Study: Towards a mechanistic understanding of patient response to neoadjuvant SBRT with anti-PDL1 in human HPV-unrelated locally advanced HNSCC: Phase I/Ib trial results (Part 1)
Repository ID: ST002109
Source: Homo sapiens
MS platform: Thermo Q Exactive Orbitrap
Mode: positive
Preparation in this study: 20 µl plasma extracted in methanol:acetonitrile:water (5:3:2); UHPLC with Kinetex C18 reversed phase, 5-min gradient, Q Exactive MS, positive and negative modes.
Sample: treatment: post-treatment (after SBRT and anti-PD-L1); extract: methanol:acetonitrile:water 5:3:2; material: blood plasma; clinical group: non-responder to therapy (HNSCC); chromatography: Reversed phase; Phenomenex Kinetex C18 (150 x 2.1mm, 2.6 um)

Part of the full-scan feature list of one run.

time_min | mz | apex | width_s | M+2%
1.94 | 98.072 | 4.2e4 | 6 | -
1.94 | 171.149 | 2.7e5 | 7 | -
1.94 | 542.323 | 2.6e5 | 4 | -
1.94 | 813.682 | 2.2e5 | 8 | -
1.94 | 811.667 | 1.9e5 | 7 | -
1.94 | 146.980 | 1.9e5 | 12 | -
1.94 | 809.587 | 1.6e5 | 10 | -
1.94 | 265.143 | 1.4e5 | 2 | -
1.94 | 296.146 | 1.4e5 | 4 | -
1.94 | 480.308 | 1.3e5 | 4 | -
1.94 | 199.133 | 1.2e5 | 4 | -
1.94 | 235.133 | 1.1e5 | 8 | -
1.94 | 788.544 | 1.0e5 | 8 | -
1.94 | 211.133 | 9.4e4 | 3 | -
1.94 | 198.149 | 8.9e4 | 2 | -
1.94 | 330.264 | 8.3e4 | 2 | -
1.94 | 534.295 | 8.1e4 | 3 | -
1.94 | 98.080 | 7.6e4 | 8 | -
1.94 | 130.533 | 7.2e4 | 7 | -
1.94 | 343.787 | 6.9e4 | 4 | -
1.94 | 200.164 | 6.5e4 | 2 | -
1.94 | 566.321 | 5.8e4 | 4 | -
1.94 | 816.573 | 5.5e4 | 7 | -
1.94 | 799.666 | 5.5e4 | 4 | -
1.94 | 167.070 | 5.2e4 | 4 | -
1.94 | 156.065 | 3.9e4 | 3 | -
1.95 | 83.041 | 1.3e5 | 4 | -
1.95 | 785.652 | 2.1e5 | 9 | -
1.95 | 83.082 | 1.3e5 | 6 | -
1.95 | 759.635 | 1.2e5 | 9 | -
1.95 | 269.138 | 1.2e5 | 4 | -
1.95 | 757.621 | 8.8e4 | 6 | -
1.95 | 787.663 | 8.4e4 | 4 | -
1.95 | 631.192 | 7.5e4 | 4 | -
1.95 | 347.206 | 5.9e4 | 3 | -
1.95 | 407.755 | 5.1e4 | 3 | -
1.95 | 269.211 | 4.9e4 | 9 | -
1.95 | 153.127 | 4.7e4 | 3 | -
1.95 | 538.149 | 4.3e4 | 3 | -
1.95 | 311.221 | 4.2e4 | 5 | -
1.95 | 81.071 | 4.1e4 | 3 | -
1.96 | 808.583 | 3.0e5 | 7 | -
1.96 | 457.183 | 2.7e5 | 2 | -
1.96 | 536.270 | 2.4e5 | 2 | -
1.96 | 275.148 | 2.3e5 | 2 | -
1.96 | 342.263 | 1.9e5 | 3 | -
1.96 | 914.559 | 1.7e5 | 2 | -
1.96 | 756.552 | 1.6e5 | 8 | -
1.96 | 177.091 | 1.5e5 | 2 | -
1.96 | 251.128 | 1.5e5 | 2 | -
1.96 | 790.558 | 1.2e5 | 11 | -
1.96 | 814.686 | 1.1e5 | 6 | -
1.96 | 255.206 | 1.1e5 | 4 | -
1.96 | 478.329 | 1.1e5 | 3 | -
1.96 | 812.671 | 1.1e5 | 8 | -
1.96 | 558.384 | 9.0e4 | 2 | -
1.96 | 292.175 | 8.9e4 | 2 | -
1.96 | 936.541 | 8.7e4 | 2 | -
1.96 | 730.537 | 8.6e4 | 8 | -
1.96 | 524.370 | 8.6e4 | 4 | -
1.96 | 514.359 | 8.5e4 | 2 | -
1.96 | 810.596 | 7.4e4 | 6 | -
1.96 | 136.076 | 7.4e4 | 5 | -
1.96 | 165.127 | 6.9e4 | 3 | -
1.96 | 478.293 | 6.9e4 | 5 | -
1.96 | 255.159 | 6.4e4 | 6 | -
1.96 | 602.410 | 6.0e4 | 3 | -
1.96 | 476.276 | 5.9e4 | 2 | -
1.96 | 366.264 | 5.9e4 | 2 | -
1.96 | 664.454 | 5.4e4 | 6 | -
1.96 | 593.157 | 5.4e4 | 3 | -
1.96 | 650.402 | 5.1e4 | 5 | -
1.96 | 706.537 | 5.0e4 | 6 | -
1.96 | 297.146 | 5.0e4 | 2 | -
1.96 | 636.422 | 4.9e4 | 6 | -
1.96 | 281.247 | 4.2e4 | 7 | -
1.96 | 690.562 | 3.7e4 | 4 | -
1.96 | 745.557 | 3.7e4 | 2 | -
1.96 | 275.185 | 3.1e5 | 2 | -
1.96 | 129.091 | 3.0e5 | 2 | -
1.96 | 257.174 | 2.5e5 | 2 | -
1.96 | 807.573 | 1.5e5 | 8 | -
1.96 | 125.000 | 1.3e5 | 8 | -
1.96 | 301.285 | 1.1e5 | 2 | -
1.96 | 462.197 | 1.1e5 | 2 | -
1.96 | 813.619 | 1.1e5 | 6 | -
1.96 | 470.332 | 1.0e5 | 2 | -
1.96 | 343.267 | 9.2e4 | 4 | -
1.96 | 256.190 | 7.5e4 | 2 | -
1.96 | 345.190 | 7.1e4 | 2 | -
1.96 | 650.438 | 6.6e4 | 6 | -
1.96 | 317.660 | 5.8e4 | 6 | -
1.96 | 197.153 | 5.8e4 | 7 | -
1.96 | 703.213 | 5.6e4 | 5 | -
1.96 | 299.258 | 5.3e4 | 5 | -
1.96 | 342.277 | 4.8e4 | 5 | -
1.96 | 580.361 | 4.4e4 | 4 | -
1.96 | 329.270 | 4.3e4 | 4 | -
1.96 | 137.059 | 3.9e4 | 4 | -
1.96 | 800.578 | 3.7e4 | 7 | -
